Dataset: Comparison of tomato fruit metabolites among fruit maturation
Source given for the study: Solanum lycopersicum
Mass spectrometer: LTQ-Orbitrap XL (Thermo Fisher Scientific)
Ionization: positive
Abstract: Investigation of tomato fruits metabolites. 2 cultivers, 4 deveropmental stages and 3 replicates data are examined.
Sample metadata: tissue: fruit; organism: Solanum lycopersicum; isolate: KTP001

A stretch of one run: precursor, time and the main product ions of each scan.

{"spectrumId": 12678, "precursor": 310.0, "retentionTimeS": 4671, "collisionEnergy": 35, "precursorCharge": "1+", "moz": [174.9, 176.8, 179.9, 201.9, 203.9, 207.9, 209.0, 209.9, 211.0, 225.0, 243.9, 245.9, 246.9, 267.9, 274.2, 281.9, 282.7, 291.3, 292.1, 309.9], "int": [1, 2, 1, 5, 9, 3, 3, 2, 1, 1, 17, 38, 5, 45, 2, 100, 1, 1, 5, 89]}

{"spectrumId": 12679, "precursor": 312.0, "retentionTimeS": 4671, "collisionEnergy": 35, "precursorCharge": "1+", "moz": [114.0, 156.0, 162.7, 177.0, 178.8, 180.2, 194.9, 203.8, 206.0, 209.0, 210.1, 211.0, 212.1, 217.4, 234.2, 238.3, 242.0, 245.9, 247.0, 248.0, 249.1, 251.0, 264.0, 265.9, 267.3, 269.8, 270.7, 276.0, 282.5, 283.9, 284.8, 289.0, 294.1, 295.1, 303.6, 311.9], "int": [3, 2, 2, 3, 1, 1, 2, 12, 4, 2, 2, 2, 1, 1, 2, 2, 1, 38, 5, 21, 8, 1, 1, 2, 1, 40, 3, 1, 2, 92, 4, 1, 15, 9, 1, 100]}

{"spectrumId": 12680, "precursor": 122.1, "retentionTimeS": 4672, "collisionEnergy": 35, "moz": [121.8], "int": [100]}

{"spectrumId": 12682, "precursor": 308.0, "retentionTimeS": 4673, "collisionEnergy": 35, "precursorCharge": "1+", "moz": [106.0, 174.7, 179.9, 201.9, 208.0, 209.1, 216.1, 222.9, 238.0, 243.9, 245.1, 248.0, 265.8, 267.0, 279.9, 281.0, 290.1, 291.1, 307.9], "int": [1, 4, 1, 15, 5, 4, 1, 2, 1, 56, 9, 1, 41, 1, 100, 3, 5, 1, 97]}

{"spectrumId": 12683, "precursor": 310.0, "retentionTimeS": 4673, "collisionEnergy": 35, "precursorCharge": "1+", "moz": [177.1, 201.9, 203.8, 207.9, 209.1, 211.0, 224.9, 243.9, 245.1, 245.9, 247.0, 267.8, 269.0, 281.9, 283.0, 292.1, 309.9], "int": [1, 5, 10, 3, 3, 1, 2, 18, 4, 38, 5, 44, 1, 100, 1, 5, 92]}

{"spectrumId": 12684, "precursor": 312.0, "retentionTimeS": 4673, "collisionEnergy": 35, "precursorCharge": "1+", "moz": [95.0, 113.9, 150.1, 155.9, 176.1, 177.0, 178.9, 203.9, 205.9, 206.9, 211.0, 214.0, 226.3, 244.0, 245.9, 246.9, 247.9, 249.0, 252.0, 253.2, 266.0, 267.1, 268.2, 269.9, 270.8, 276.1, 276.9, 281.1, 283.8, 285.0, 289.2, 293.3, 294.1, 295.1, 303.0, 312.0], "int": [1, 2, 2, 1, 2, 1, 2, 12, 6, 2, 3, 1, 2, 2, 38, 3, 26, 2, 1, 2, 4, 2, 2, 49, 4, 3, 4, 1, 100, 6, 1, 3, 14, 5, 2, 90]}

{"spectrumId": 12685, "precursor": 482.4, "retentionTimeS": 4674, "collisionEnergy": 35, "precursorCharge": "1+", "moz": [283.0, 447.4, 465.0], "int": [69, 1, 100]}

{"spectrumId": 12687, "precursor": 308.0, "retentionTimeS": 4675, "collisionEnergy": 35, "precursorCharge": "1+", "moz": [174.9, 179.9, 201.9, 208.0, 209.0, 216.1, 222.9, 243.9, 245.0, 265.8, 267.1, 272.1, 279.9, 280.8, 290.1, 307.9], "int": [2, 2, 16, 5, 5, 1, 1, 54, 8, 41, 2, 1, 100, 2, 7, 93]}

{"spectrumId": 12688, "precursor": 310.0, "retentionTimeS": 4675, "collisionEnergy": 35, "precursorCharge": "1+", "moz": [174.8, 176.9, 180.0, 201.8, 203.8, 207.9, 209.0, 210.0, 210.9, 241.9, 243.9, 245.9, 247.1, 267.9, 281.9, 292.0, 309.9], "int": [2, 3, 2, 3, 12, 4, 2, 2, 1, 1, 18, 38, 6, 45, 100, 4, 97]}

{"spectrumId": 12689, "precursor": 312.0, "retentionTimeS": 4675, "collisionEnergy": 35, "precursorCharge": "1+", "moz": [113.0, 167.0, 173.9, 177.0, 181.8, 194.0, 203.8, 204.9, 205.9, 208.1, 209.9, 211.1, 217.9, 226.9, 238.2, 244.0, 246.0, 247.0, 248.0, 248.8, 254.0, 266.0, 267.3, 268.1, 269.8, 270.9, 276.2, 284.0, 294.1, 295.0, 312.0], "int": [1, 1, 1, 3, 1, 1, 9, 1, 4, 2, 3, 2, 2, 3, 2, 1, 34, 6, 15, 2, 2, 2, 1, 1, 44, 2, 2, 100, 12, 4, 85]}

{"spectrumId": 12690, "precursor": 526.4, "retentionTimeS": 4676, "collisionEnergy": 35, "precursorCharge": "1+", "moz": [177.1, 309.0, 327.1, 508.4, 509.1], "int": [1, 1, 100, 7, 49]}

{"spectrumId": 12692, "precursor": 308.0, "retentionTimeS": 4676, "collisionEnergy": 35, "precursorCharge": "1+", "moz": [163.9, 174.9, 180.1, 202.0, 208.1, 209.0, 237.9, 243.9, 245.0, 265.8, 266.9, 272.0, 279.9, 280.9, 289.3, 290.1, 307.9], "int": [1, 4, 2, 13, 4, 4, 1, 53, 7, 39, 1, 1, 95, 3, 1, 7, 100]}

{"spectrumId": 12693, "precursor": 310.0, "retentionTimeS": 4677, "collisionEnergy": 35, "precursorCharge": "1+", "moz": [174.8, 176.9, 202.0, 203.8, 208.1, 209.0, 210.0, 211.0, 241.9, 244.0, 245.9, 247.0, 267.8, 281.9, 292.1, 309.9], "int": [1, 1, 3, 10, 3, 4, 2, 2, 1, 18, 36, 4, 43, 100, 4, 95]}

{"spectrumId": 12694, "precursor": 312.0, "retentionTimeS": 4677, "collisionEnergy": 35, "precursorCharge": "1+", "moz": [108.0, 113.9, 156.0, 167.9, 176.9, 178.9, 181.7, 187.3, 203.9, 205.8, 208.0, 209.1, 210.0, 211.1, 225.8, 226.6, 241.9, 246.0, 247.1, 247.9, 249.0, 252.2, 253.0, 254.0, 267.1, 269.9, 271.0, 276.1, 282.0, 284.0, 288.7, 294.0, 295.0, 312.0], "int": [1, 2, 2, 1, 3, 1, 2, 1, 6, 4, 2, 3, 3, 4, 2, 1, 2, 35, 7, 29, 4, 2, 1, 2, 1, 43, 4, 2, 3, 100, 1, 16, 5, 86]}

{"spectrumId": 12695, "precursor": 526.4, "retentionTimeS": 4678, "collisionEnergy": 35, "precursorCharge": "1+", "moz": [177.1, 220.9, 326.6, 327.2, 508.4, 509.0], "int": [1, 1, 5, 100, 4, 53]}

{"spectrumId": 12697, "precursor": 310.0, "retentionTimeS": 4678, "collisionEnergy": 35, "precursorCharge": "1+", "moz": [175.1, 176.8, 180.0, 201.9, 203.9, 207.9, 208.9, 209.9, 211.0, 217.8, 224.9, 239.9, 244.0, 245.9, 247.1, 267.8, 268.8, 281.9, 292.1, 310.0], "int": [1, 2, 2, 6, 10, 3, 4, 1, 2, 1, 2, 1, 20, 38, 4, 45, 1, 100, 5, 86]}

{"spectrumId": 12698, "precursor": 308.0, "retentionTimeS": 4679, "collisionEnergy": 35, "moz": [163.9, 174.9, 180.0, 201.9, 208.0, 209.0, 244.0, 244.9, 245.8, 265.9, 267.1, 279.9, 281.0, 290.1, 307.9], "int": [1, 2, 2, 17, 4, 4, 63, 9, 1, 46, 1, 100, 3, 9, 92]}

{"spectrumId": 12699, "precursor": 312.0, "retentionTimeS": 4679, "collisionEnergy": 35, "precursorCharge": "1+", "moz": [107.8, 114.0, 156.1, 176.9, 181.9, 192.9, 195.9, 203.8, 206.0, 207.9, 209.1, 210.0, 211.0, 217.8, 241.8, 246.0, 246.9, 247.9, 249.0, 254.1, 266.1, 270.0, 270.9, 276.1, 283.9, 284.7, 293.9, 295.1, 312.0], "int": [1, 2, 2, 3, 1, 2, 1, 11, 5, 3, 3, 6, 3, 2, 3, 37, 5, 23, 3, 3, 2, 36, 2, 2, 100, 3, 15, 6, 82]}

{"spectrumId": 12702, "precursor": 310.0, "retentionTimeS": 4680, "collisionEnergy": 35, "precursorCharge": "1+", "moz": [174.9, 176.9, 179.8, 201.9, 203.9, 207.9, 209.1, 210.0, 210.9, 239.8, 243.9, 245.8, 246.9, 267.8, 268.9, 281.9, 292.1, 309.8], "int": [1, 2, 1, 5, 10, 4, 4, 2, 2, 2, 19, 39, 6, 42, 1, 100, 4, 98]}

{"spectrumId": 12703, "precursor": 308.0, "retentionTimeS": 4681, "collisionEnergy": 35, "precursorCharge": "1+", "moz": [174.9, 179.9, 201.9, 208.0, 209.0, 216.0, 223.0, 237.8, 243.9, 244.9, 265.8, 266.9, 279.9, 281.0, 290.0, 308.0], "int": [3, 1, 17, 4, 5, 1, 1, 1, 59, 7, 42, 1, 100, 3, 8, 91]}

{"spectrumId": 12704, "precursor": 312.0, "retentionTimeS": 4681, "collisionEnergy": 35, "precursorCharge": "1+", "moz": [113.9, 156.1, 170.1, 176.8, 182.0, 195.9, 203.9, 205.8, 208.1, 209.1, 210.0, 211.0, 218.0, 226.9, 241.8, 245.9, 247.0, 248.0, 251.9, 254.0, 266.0, 267.0, 268.2, 269.9, 271.0, 275.7, 277.2, 281.1, 281.9, 283.9, 284.9, 294.2, 295.0, 312.0], "int": [1, 2, 1, 4, 1, 1, 14, 5, 2, 1, 5, 2, 1, 2, 2, 41, 5, 15, 2, 4, 3, 1, 1, 44, 3, 3, 1, 2, 2, 100, 2, 10, 4, 86]}

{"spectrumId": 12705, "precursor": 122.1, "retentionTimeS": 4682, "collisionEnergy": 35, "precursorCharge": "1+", "moz": [113.4, 121.9], "int": [1, 100]}

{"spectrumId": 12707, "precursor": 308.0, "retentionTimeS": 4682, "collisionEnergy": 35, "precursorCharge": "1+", "moz": [175.0, 180.1, 201.9, 207.9, 209.0, 215.9, 222.9, 238.0, 243.9, 245.1, 265.8, 266.9, 280.0, 281.0, 290.1, 307.9], "int": [3, 2, 16, 4, 4, 1, 1, 2, 58, 9, 46, 1, 98, 2, 8, 100]}

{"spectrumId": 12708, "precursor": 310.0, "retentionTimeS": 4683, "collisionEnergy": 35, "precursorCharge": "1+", "moz": [114.0, 175.0, 176.9, 180.1, 202.0, 203.9, 208.0, 208.9, 210.0, 211.1, 224.9, 239.9, 244.0, 245.9, 246.9, 252.1, 267.9, 268.9, 281.9, 292.1, 309.9], "int": [1, 1, 2, 1, 6, 11, 3, 4, 2, 2, 1, 1, 18, 39, 6, 1, 48, 1, 100, 3, 98]}

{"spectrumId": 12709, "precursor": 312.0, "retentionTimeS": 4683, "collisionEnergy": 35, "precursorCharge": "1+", "moz": [108.9, 138.2, 176.8, 179.2, 181.3, 182.0, 194.3, 196.7, 203.9, 205.9, 208.0, 209.7, 211.0, 214.9, 227.0, 236.0, 242.0, 244.8, 246.0, 247.1, 248.0, 249.0, 252.1, 253.2, 265.8, 267.0, 269.8, 271.0, 276.3, 282.1, 283.9, 284.9, 293.4, 294.2, 295.2, 311.9], "int": [2, 3, 2, 2, 1, 2, 1, 1, 12, 5, 2, 3, 3, 1, 2, 2, 2, 2, 34, 4, 19, 3, 2, 2, 3, 1, 39, 2, 2, 2, 100, 2, 1, 21, 2, 88]}

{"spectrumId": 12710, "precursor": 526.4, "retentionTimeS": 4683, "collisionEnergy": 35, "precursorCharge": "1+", "moz": [177.0, 221.0, 327.2, 414.2, 509.0], "int": [2, 2, 100, 2, 59]}

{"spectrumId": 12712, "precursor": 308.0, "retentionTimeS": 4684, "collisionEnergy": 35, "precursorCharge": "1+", "moz": [175.0, 180.0, 201.9, 208.0, 209.0, 222.9, 237.9, 243.9, 245.0, 265.8, 267.0, 279.9, 280.8, 290.1, 307.9], "int": [3, 3, 15, 3, 5, 1, 1, 59, 6, 43, 2, 97, 2, 6, 100]}

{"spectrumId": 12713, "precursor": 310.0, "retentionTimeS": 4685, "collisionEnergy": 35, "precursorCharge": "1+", "moz": [174.9, 176.8, 179.9, 201.9, 204.0, 207.9, 208.9, 209.9, 211.0, 224.9, 239.9, 242.0, 243.9, 245.9, 247.1, 250.2, 267.8, 281.9, 291.9, 309.9], "int": [1, 1, 1, 5, 11, 2, 4, 3, 2, 2, 1, 1, 18, 40, 4, 1, 48, 100, 7, 100]}

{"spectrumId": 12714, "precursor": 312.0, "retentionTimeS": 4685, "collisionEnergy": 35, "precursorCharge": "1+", "moz": [108.0, 113.9, 168.6, 176.7, 181.8, 202.0, 203.9, 205.9, 207.8, 209.0, 210.0, 211.2, 217.1, 227.0, 246.0, 246.9, 248.0, 248.9, 252.1, 254.1, 265.8, 267.1, 269.9, 270.9, 276.2, 281.9, 283.9, 284.9, 294.0, 295.1, 303.3, 312.0], "int": [1, 2, 1, 2, 1, 2, 10, 4, 1, 2, 2, 2, 1, 3, 36, 4, 18, 2, 3, 1, 2, 2, 48, 3, 2, 2, 100, 2, 16, 4, 2, 86]}

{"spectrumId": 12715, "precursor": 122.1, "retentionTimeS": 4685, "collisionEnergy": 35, "moz": [121.9], "int": [100]}

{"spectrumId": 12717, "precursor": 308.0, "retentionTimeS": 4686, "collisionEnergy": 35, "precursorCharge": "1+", "moz": [105.9, 174.8, 180.1, 201.9, 207.9, 209.0, 215.9, 237.8, 243.9, 245.0, 265.9, 279.9, 281.1, 290.0, 291.0, 307.9], "int": [1, 3, 1, 15, 6, 5, 1, 1, 56, 8, 47, 97, 2, 8, 2, 100]}

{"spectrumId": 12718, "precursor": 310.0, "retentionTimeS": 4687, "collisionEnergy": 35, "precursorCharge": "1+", "moz": [175.0, 176.8, 201.9, 203.9, 207.9, 208.9, 210.0, 211.0, 216.0, 224.9, 243.9, 245.9, 247.0, 267.8, 281.9, 292.2, 309.9], "int": [1, 2, 5, 8, 3, 4, 1, 2, 1, 2, 17, 37, 4, 42, 100, 3, 86]}

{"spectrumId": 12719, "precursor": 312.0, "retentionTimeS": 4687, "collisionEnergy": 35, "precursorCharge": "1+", "moz": [107.7, 114.0, 155.9, 168.9, 175.0, 176.9, 178.9, 181.1, 194.3, 203.8, 205.8, 210.1, 211.1, 218.0, 240.0, 241.7, 246.0, 247.0, 247.9, 248.9, 252.0, 254.3, 266.1, 267.3, 269.8, 270.9, 275.9, 276.7, 281.0, 282.7, 283.9, 285.0, 291.1, 294.0, 294.9, 312.0], "int": [2, 1, 2, 1, 1, 2, 2, 2, 2, 10, 7, 3, 2, 2, 1, 1, 33, 5, 20, 4, 1, 2, 2, 2, 45, 2, 3, 1, 1, 2, 100, 2, 1, 13, 7, 86]}

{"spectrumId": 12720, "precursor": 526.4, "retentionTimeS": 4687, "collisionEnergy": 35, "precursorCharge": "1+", "moz": [177.0, 221.1, 327.2, 414.0, 491.0, 509.1], "int": [1, 1, 100, 2, 1, 57]}

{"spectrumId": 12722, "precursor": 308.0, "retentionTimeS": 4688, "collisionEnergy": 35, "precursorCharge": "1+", "moz": [174.9, 180.0, 201.9, 207.9, 209.0, 216.0, 222.9, 240.0, 243.9, 245.0, 248.2, 265.9, 267.0, 280.0, 280.8, 289.6, 290.2, 308.0], "int": [2, 1, 14, 3, 4, 1, 1, 1, 52, 9, 1, 44, 1, 100, 2, 1, 7, 91]}

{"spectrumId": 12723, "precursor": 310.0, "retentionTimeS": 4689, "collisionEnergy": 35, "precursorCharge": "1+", "moz": [174.8, 176.9, 201.9, 203.9, 208.0, 209.0, 210.0, 210.9, 244.0, 245.2, 246.0, 247.1, 267.9, 281.9, 283.1, 292.1, 309.9], "int": [1, 3, 5, 10, 2, 4, 1, 1, 16, 5, 40, 5, 45, 100, 2, 3, 89]}

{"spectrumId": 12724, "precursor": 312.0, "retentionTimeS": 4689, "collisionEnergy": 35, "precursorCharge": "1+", "moz": [113.9, 155.8, 176.9, 178.9, 180.1, 203.9, 205.0, 205.9, 208.0, 208.8, 209.9, 210.9, 214.0, 234.2, 235.3, 241.9, 245.9, 246.9, 247.9, 249.1, 252.0, 253.5, 255.2, 266.1, 267.2, 269.8, 270.9, 276.1, 281.9, 283.9, 285.0, 294.1, 295.1, 311.9], "int": [2, 2, 2, 1, 1, 6, 2, 5, 3, 2, 2, 3, 1, 1, 2, 2, 33, 7, 17, 3, 2, 1, 1, 2, 2, 40, 3, 2, 3, 100, 1, 12, 6, 74]}

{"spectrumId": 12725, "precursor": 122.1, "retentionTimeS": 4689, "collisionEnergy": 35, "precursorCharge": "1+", "moz": [100.9, 121.9], "int": [1, 100]}

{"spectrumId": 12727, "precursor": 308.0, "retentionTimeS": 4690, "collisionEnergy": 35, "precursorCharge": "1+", "moz": [174.8, 180.1, 201.9, 208.0, 209.0, 222.8, 243.9, 245.0, 265.8, 267.0, 279.9, 281.0, 290.2, 307.9], "int": [3, 1, 15, 4, 7, 2, 58, 7, 41, 2, 95, 2, 6, 100]}

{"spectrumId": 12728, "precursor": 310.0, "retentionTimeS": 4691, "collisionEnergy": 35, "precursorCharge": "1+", "moz": [176.9, 180.0, 201.9, 203.8, 207.9, 209.1, 210.0, 211.0, 225.0, 239.9, 243.9, 244.9, 246.0, 247.0, 267.9, 281.9, 291.5, 292.1, 293.1, 309.9], "int": [2, 1, 5, 9, 3, 3, 1, 1, 1, 2, 18, 4, 38, 5, 44, 100, 1, 5, 2, 99]}
